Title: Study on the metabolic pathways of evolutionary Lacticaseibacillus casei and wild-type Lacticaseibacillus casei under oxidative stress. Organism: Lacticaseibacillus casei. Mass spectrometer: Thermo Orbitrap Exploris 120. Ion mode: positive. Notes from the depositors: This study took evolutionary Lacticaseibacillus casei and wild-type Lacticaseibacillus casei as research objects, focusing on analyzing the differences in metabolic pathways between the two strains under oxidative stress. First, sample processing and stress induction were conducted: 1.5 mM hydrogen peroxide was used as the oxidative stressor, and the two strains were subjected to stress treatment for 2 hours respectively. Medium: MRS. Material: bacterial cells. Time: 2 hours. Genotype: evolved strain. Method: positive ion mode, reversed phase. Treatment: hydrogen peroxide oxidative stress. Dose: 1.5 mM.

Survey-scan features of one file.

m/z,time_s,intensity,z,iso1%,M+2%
671.413,237,1.0e7,-,-,-
672.411,237,8.6e6,1,29,20
708.438,237,7.5e6,2,78,-
544.657,237,7.3e6,3,70,-
336.210,237,6.5e6,2,45,-
645.064,237,3.8e6,3,105,-
642.713,237,2.4e6,3,72,-
665.417,237,2.1e6,2,56,-
730.452,237,6.8e6,2,74,-
576.359,237,5.3e6,3,94,-
855.521,237,5.2e6,2,83,-
556.008,237,2.8e6,3,72,-
648.389,237,2.6e6,-,-,-
659.740,237,2.5e6,3,125,-
565.009,237,2.4e6,3,69,-
674.750,237,2.2e6,-,-,-
838.496,237,2.1e6,2,59,-
559.667,237,4.3e6,3,52,-
752.967,237,3.7e6,-,-,-
713.425,237,3.5e6,2,74,-
102.034,237,2.6e6,-,-,-
735.438,237,2.6e6,2,74,-
612.356,237,2.5e6,2,51,-
356.218,237,2.2e6,-,-,-
722.434,237,1.9e6,-,-,-
591.035,237,4.1e6,3,102,-
574.008,237,3.5e6,-,-,-
574.677,237,2.0e6,-,-,-
588.683,238,2.4e6,3,92,-
752.464,238,5.6e6,1,40,-
605.710,238,3.3e6,3,72,-
877.535,238,2.4e6,2,95,-
717.439,238,2.1e6,-,-,-
711.412,238,2.0e6,2,77,-
774.478,238,4.2e6,2,80,-
620.720,238,2.2e6,-,-,-
243.088,239,2.5e6,-,-,-
81.521,239,2.5e6,-,-,-
501.787,239,2.4e6,2,60,-
739.453,239,2.0e6,-,-,-
796.993,239,2.4e6,2,49,-
818.504,239,1.9e6,2,85,-
526.271,240,2.5e6,2,58,-
163.133,243,1.3e7,1,10,-
185.115,243,3.5e6,1,9,-
107.070,243,2.9e6,-,-,-
798.393,243,2.1e6,1,54,13
89.060,243,2.1e6,-,-,-
100.076,244,1.5e7,-,-,-
146.060,244,2.8e6,1,9,-
300.145,245,2.2e6,1,18,-
90.507,245,4.9e6,-,-,-
643.848,246,4.3e6,2,73,-
747.372,247,2.0e6,1,46,12
90.507,247,4.9e6,-,-,-
227.175,249,2.4e6,-,-,-
183.078,250,3.5e6,1,7,-
118.086,250,9.5e6,-,-,-
90.507,250,6.0e6,-,-,-
112.018,251,8.9e6,-,-,-
102.034,252,2.3e6,-,-,-
118.086,253,9.4e6,-,-,-
329.255,254,3.3e6,1,15,-
171.149,254,2.0e6,1,11,-
90.055,254,2.1e6,-,-,-
224.128,255,3.8e6,-,-,-
112.018,256,1.0e7,-,-,-
90.507,256,6.8e6,-,-,-
91.505,256,2.8e6,-,-,-
118.086,257,8.7e6,-,-,-
90.507,257,6.9e6,-,-,-
90.055,258,2.2e6,-,-,-
102.034,258,2.2e6,-,-,-
136.076,259,4.9e6,1,10,-
90.507,259,7.4e6,-,-,-
309.087,259,3.6e6,1,21,-
90.507,260,7.7e6,-,-,-
262.238,260,3.8e6,1,15,-
91.505,260,3.0e6,-,-,-
90.055,261,2.1e6,-,-,-
102.034,261,2.2e6,-,-,-
91.505,262,3.5e6,-,-,-
132.102,262,4.2e6,-,-,-
247.154,263,4.6e6,1,13,-
292.212,263,2.2e6,-,-,-
269.136,263,8.8e6,1,13,1
91.505,263,3.2e6,-,-,-
110.020,263,2.3e6,-,-,-
245.081,263,2.2e6,1,16,-
113.060,263,2.0e6,1,7,-
136.076,264,9.2e6,1,9,-
90.507,264,8.7e6,-,-,-
102.034,264,1.9e6,-,-,-
100.076,265,1.4e7,-,-,-
118.086,265,8.5e6,-,-,-
132.102,265,4.3e6,-,-,-
91.505,266,3.5e6,-,-,-
102.034,266,2.0e6,-,-,-
244.191,267,5.9e6,1,14,-
226.180,267,5.4e6,1,15,-
90.055,268,2.2e6,-,-,-
91.505,268,4.3e6,-,-,-
173.165,268,2.7e6,1,12,-
99.512,269,4.5e6,-,-,-
295.227,269,2.7e6,1,21,-
90.507,270,1.0e7,-,-,-
90.507,272,1.0e7,-,-,-
357.286,272,5.4e6,1,19,3
110.020,273,2.2e6,-,-,-
90.507,273,1.1e7,-,-,-
90.055,275,2.2e6,-,-,-
318.300,275,1.9e6,1,23,-
91.505,275,4.4e6,-,-,-
83.060,275,3.1e6,-,-,-
943.526,276,7.3e6,1,53,18
100.510,276,2.0e6,-,-,-
91.505,277,5.0e6,-,-,-
90.507,277,1.2e7,-,-,-
163.039,278,7.7e6,1,10,-
195.065,278,3.0e6,1,10,-
232.133,278,6.0e6,-,-,-
255.076,278,3.8e6,1,16,-
111.522,278,5.3e6,-,-,-
378.321,278,3.9e6,1,23,-
83.060,278,3.4e6,1,9,-
100.510,279,2.1e6,-,-,-
90.507,279,1.5e7,-,-,-
91.505,279,5.3e6,-,-,-
383.302,279,1.9e6,1,18,-
113.017,279,3.0e6,-,-,-
362.326,280,3.7e6,1,26,-
913.515,281,2.7e6,1,51,21
110.020,281,2.1e6,-,-,-
288.255,282,3.6e6,1,20,-
90.507,282,1.4e7,-,-,-
131.533,282,6.0e6,-,-,-
91.505,282,5.3e6,-,-,-
110.020,282,2.2e6,-,-,-
190.123,283,6.5e6,1,14,-
272.258,283,4.1e6,1,15,-
91.505,284,5.3e6,-,-,-
90.055,284,2.1e6,-,-,-
113.017,285,4.2e6,-,-,-
332.316,285,3.3e6,1,18,-
99.512,285,5.6e6,-,-,-
83.060,285,4.2e6,-,-,-
199.180,285,2.3e6,1,15,-
112.520,286,2.1e6,-,-,-
149.023,286,3.9e6,1,12,-
373.274,286,3.8e6,1,27,-
223.096,286,5.6e6,1,13,-
90.055,287,2.3e6,-,-,-
238.126,288,2.8e6,1,16,-
100.510,288,2.5e6,-,-,-
290.296,288,1.0e7,1,10,-
131.533,288,6.6e6,-,-,-
99.512,288,6.0e6,-,-,-
288.306,288,3.7e6,-,-,-
288.268,288,3.6e6,-,-,-
288.273,288,3.7e6,-,-,-
186.981,288,2.8e6,-,-,-
91.505,288,6.1e6,-,-,-
228.196,288,4.5e6,1,16,-
132.102,288,4.5e6,-,-,-
110.020,289,2.7e6,-,-,-
332.316,289,8.9e6,1,22,4
99.512,289,5.9e6,-,-,-
286.274,289,3.1e6,1,23,-
83.060,290,3.1e6,-,-,-
385.317,290,5.3e6,1,23,3
279.093,290,2.9e6,1,19,-
302.269,291,2.2e6,1,20,-
90.507,291,1.5e7,-,-,-
100.510,291,2.2e6,-,-,-
184.986,292,6.4e6,-,-,-
198.185,292,8.2e6,1,13,-
110.020,292,2.1e6,-,-,-
286.274,293,8.2e6,1,19,-
83.061,293,2.5e6,-,-,-
90.507,293,1.5e7,-,-,-
91.505,293,5.6e6,-,-,-
223.064,294,2.8e6,-,-,-
112.520,294,2.1e6,-,-,-
91.505,295,6.0e6,-,-,-
302.269,295,3.1e6,1,17,-
110.020,295,2.2e6,-,-,-
197.048,296,2.2e6,2,22,-
214.090,296,1.0e7,1,11,4
83.060,296,2.8e6,-,-,-
158.154,296,6.3e6,1,9,-
411.333,296,2.0e6,1,23,-
90.507,297,1.5e7,-,-,-
225.196,297,2.5e6,1,14,-
91.505,297,6.0e6,-,-,-
113.017,298,4.6e6,-,-,-
357.279,298,3.0e6,1,25,-
83.060,298,2.9e6,-,-,-
100.510,298,2.2e6,-,-,-
362.327,298,2.1e6,1,21,-
112.520,298,2.3e6,-,-,-
211.087,298,7.7e6,1,13,-
318.300,299,1.1e7,1,20,2
297.242,299,1.4e7,1,20,-
258.279,299,2.4e6,1,21,-
300.290,302,2.1e6,1,19,-
91.505,302,6.1e6,-,-,-
100.510,302,2.2e6,-,-,-
89.507,303,2.1e6,-,-,-
111.522,304,7.5e6,-,-,-
91.505,304,7.3e6,-,-,-
172.170,304,6.0e6,1,10,-
110.020,304,2.6e6,-,-,-
100.510,304,2.4e6,-,-,-
277.216,304,2.8e6,1,21,-
313.237,304,2.6e6,1,26,-
295.227,304,2.5e6,1,20,-
113.017,305,4.6e6,-,-,-
112.520,305,2.3e6,-,-,-
91.505,305,6.2e6,-,-,-
83.060,306,2.9e6,-,-,-
112.520,306,2.5e6,-,-,-
99.512,307,5.3e6,-,-,-
284.911,307,3.1e6,-,-,-
110.020,307,2.9e6,-,-,-
139.988,307,2.7e6,-,-,-
360.347,307,3.2e6,1,23,-
132.531,307,3.3e6,-,-,-
332.316,308,7.8e6,1,22,3
91.505,308,6.2e6,-,-,-
297.167,308,2.7e6,1,17,-
304.300,309,8.8e6,1,24,3
312.253,310,2.7e6,1,20,-
314.305,310,3.1e6,1,23,-
99.512,311,5.8e6,-,-,-
112.520,311,2.2e6,-,-,-
91.505,311,6.2e6,-,-,-
376.259,311,1.2e7,1,23,3
421.317,312,8.4e6,1,25,5
398.241,312,5.9e6,1,23,4
112.520,313,2.0e6,-,-,-
215.158,314,2.7e6,1,14,-
460.269,314,1.4e7,1,29,5
256.582,314,2.1e6,2,28,-
846.442,315,4.8e6,1,52,14
437.193,315,1.0e7,1,26,4
110.020,315,2.7e6,-,-,-
330.337,315,4.2e6,1,27,-
83.060,315,2.8e6,-,-,-
227.116,315,2.2e6,2,24,-
297.242,315,1.2e7,1,21,2
315.253,315,3.6e6,1,18,-
337.235,316,2.4e6,1,17,-
346.332,316,6.5e6,1,20,3
112.520,316,2.3e6,-,-,-
91.505,316,6.4e6,-,-,-
113.060,316,4.8e6,1,6,-
301.165,316,4.4e6,1,16,-
346.222,316,4.3e6,1,17,-
100.510,316,2.2e6,-,-,-
112.520,318,2.2e6,-,-,-
110.020,319,2.8e6,-,-,-
207.017,320,2.4e6,-,-,-
83.060,320,2.9e6,-,-,-
112.520,320,2.3e6,-,-,-
90.507,321,1.5e7,-,-,-
846.442,321,2.1e6,1,51,18
437.193,321,8.7e6,1,26,4
330.300,322,2.2e6,1,17,-
90.507,323,1.5e7,-,-,-
110.020,323,2.9e6,-,-,-
90.507,324,1.5e7,-,-,-
177.127,326,2.1e6,1,14,-
357.279,327,4.3e6,1,31,-
553.382,327,2.5e6,-,-,-
170.096,327,5.2e6,1,16,-
299.258,330,1.0e7,1,19,2
281.248,330,6.0e6,1,16,-
228.124,330,2.7e6,2,26,-
440.410,331,9.1e6,1,31,5
531.369,331,2.2e6,2,64,-
306.243,334,9.8e6,1,19,-
384.347,334,2.0e6,1,30,-
200.201,335,8.1e6,1,13,-
253.180,336,9.3e6,1,18,-
912.626,341,2.5e6,1,54,16
555.398,341,2.2e6,-,-,-
310.238,343,2.0e6,-,-,-
267.172,343,3.9e6,1,13,-
868.600,343,3.3e6,1,50,15
533.385,343,3.3e6,2,63,-
535.862,343,1.9e6,2,61,-
873.555,344,2.0e6,1,53,-
828.605,344,2.0e6,-,-,-
578.426,346,2.0e6,1,34,-
279.232,346,1.5e7,1,20,2
451.303,346,1.1e7,1,27,4
402.321,346,5.2e6,1,23,-
534.401,346,4.7e6,1,30,6
474.379,346,4.3e6,1,28,5
539.356,346,4.2e6,1,32,7
430.353,346,3.2e6,1,35,8
824.573,346,2.9e6,1,48,18
351.178,346,2.1e6,1,24,-
407.277,347,1.1e7,1,23,3
446.348,347,1.0e7,1,30,5
490.374,347,8.4e6,1,29,5
495.329,347,7.2e6,1,25,7
518.405,347,2.9e6,1,32,-
561.340,347,2.4e6,1,33,-
829.529,347,2.4e6,1,53,18
517.313,347,2.5e6,1,33,-
277.216,347,2.1e6,1,20,-
110.020,348,4.0e6,-,-,-
511.371,348,2.7e6,2,54,-
235.169,348,7.9e6,1,18,-
784.578,348,2.4e6,1,42,-
249.185,349,3.3e6,1,20,-
295.227,349,2.9e6,1,19,-
780.547,349,2.2e6,-,-,-
785.503,349,2.0e6,-,-,-
960.683,350,2.1e6,1,56,18
312.253,350,2.7e6,1,18,-
740.552,352,2.3e6,1,47,-
568.457,352,4.4e6,1,32,9
528.411,352,2.7e6,1,30,-
484.384,353,3.5e6,1,29,-
916.657,353,3.5e6,-,-,-
440.358,354,3.3e6,1,25,-
445.313,354,2.5e6,1,24,-
396.332,354,2.9e6,1,25,-
696.526,354,2.3e6,1,47,9
284.295,355,2.9e6,1,19,-
401.287,355,2.6e6,1,20,-
877.586,356,2.2e6,1,56,-
872.631,357,5.7e6,1,48,16
101.071,357,7.5e6,-,-,-
652.500,357,2.2e6,1,36,-
90.055,357,2.2e6,-,-,-
297.242,358,5.4e6,1,18,-
279.232,358,4.7e6,1,20,-
833.560,359,3.2e6,1,46,-
828.604,360,7.8e6,1,43,13
608.473,360,2.4e6,1,33,-
101.071,361,8.8e6,-,-,-
784.578,362,7.7e6,1,46,13
209.069,362,4.2e6,2,27,-
789.534,362,4.1e6,-,-,-
229.583,362,2.2e6,2,17,-
327.632,362,1.9e6,2,39,-
569.402,362,2.0e6,1,37,-
564.447,363,2.3e6,1,34,-
520.421,364,2.5e6,-,-,-
525.376,364,2.6e6,-,-,-
740.552,365,8.5e6,1,44,9
481.350,365,2.3e6,-,-,-
745.508,366,3.4e6,1,54,18
593.406,366,2.0e6,1,20,-
272.258,366,4.2e6,1,18,-
228.232,367,2.1e6,-,-,-
696.526,368,6.5e6,1,40,10
701.481,368,3.2e6,1,46,-
226.159,369,6.0e6,1,16,-
324.290,369,3.0e6,1,21,-
265.253,369,1.3e7,1,17,-
247.242,369,2.2e6,-,-,-
652.500,370,4.1e6,1,40,-
657.455,370,2.4e6,1,38,-
608.474,373,3.1e6,1,36,-
338.342,373,8.5e6,1,24,-
914.091,373,3.6e6,-,-,-
935.601,373,3.1e6,-,-,-
599.503,373,2.5e6,-,-,-
299.258,375,4.8e6,-,-,-
870.567,376,4.1e6,-,-,-
913.589,376,4.0e6,-,-,-
894.555,376,3.3e6,-,-,-
936.104,376,2.7e6,-,-,-
916.568,376,2.5e6,2,61,-
895.057,377,2.2e6,-,-,-
872.542,377,4.6e6,-,-,-
869.563,378,8.0e6,-,-,-
828.014,378,7.6e6,-,-,-
850.529,378,6.2e6,2,58,-
916.066,378,2.4e6,-,-,-
847.549,378,9.2e6,1,52,-
891.576,378,5.2e6,2,100,-
894.053,378,3.6e6,-,-,-
839.542,378,2.0e6,2,60,-
850.027,378,6.4e6,1,57,-
826.541,378,5.2e6,1,20,-
829.018,378,3.9e6,1,17,-
795.011,378,2.3e6,2,100,-
827.044,378,2.3e6,-,-,-
806.001,379,8.1e6,1,48,-
502.316,379,5.7e6,1,30,-
485.289,379,4.7e6,1,33,-
530.347,379,4.5e6,1,31,-
773.500,379,2.3e6,1,33,-
507.271,379,2.2e6,1,34,-
839.037,379,2.0e6,-,-,-
